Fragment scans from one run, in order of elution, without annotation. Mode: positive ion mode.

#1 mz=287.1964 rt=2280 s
strong (>30%): 245.0460
medium (5-30%): 243.0854 246.0234 268.1837 269.0541

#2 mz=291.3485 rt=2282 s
strong (>30%): 217.0919 235.1586
medium (5-30%): 203.0984 221.1288 233.1484 273.1822 275.2340
weak (<5%): 219.1619

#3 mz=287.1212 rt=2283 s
strong (>30%): 245.0800
medium (5-30%): 231.0940 266.2415 268.2425 285.1489
weak (<5%): 217.0542 246.0541

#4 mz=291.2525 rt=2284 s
strong (>30%): 217.1303 235.1433 273.1562
medium (5-30%): 236.0543 275.1745
weak (<5%): 218.1163

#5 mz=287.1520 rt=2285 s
strong (>30%): 244.9885 268.1154
medium (5-30%): 212.0854 256.0859

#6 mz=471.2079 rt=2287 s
strong (>30%): 313.1275 371.1393
medium (5-30%): 295.1255 313.2970 314.1144 327.0866 372.1114
weak (<5%): 251.0870

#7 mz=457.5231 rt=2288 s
strong (>30%): 313.1544 369.2395
medium (5-30%): 314.1557 370.2250

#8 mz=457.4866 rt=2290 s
strong (>30%): 313.1415 369.2187
medium (5-30%): 314.1302 370.2315

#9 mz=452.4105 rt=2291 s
strong (>30%): 317.1879
medium (5-30%): 261.1327 318.1607 435.2805 436.2857

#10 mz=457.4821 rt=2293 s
strong (>30%): 313.1406 369.2159
medium (5-30%): 314.1170 370.2025

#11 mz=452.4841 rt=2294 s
strong (>30%): 317.1974
medium (5-30%): 261.1148 318.1761 435.2852

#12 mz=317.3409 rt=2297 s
strong (>30%): 261.0967
medium (5-30%): 217.1170 229.1733

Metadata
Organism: Salinispora
Acquired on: amaZon X
Preparation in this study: Crude extracts of Salinispora cultures analysed by LC-MS/MS in positive mode on an amaZon X ion-trap instrument.
Sample: method: positive mode, amaZon X ion trap; material: crude extract of culture
Study: Salinispora species from Brazil
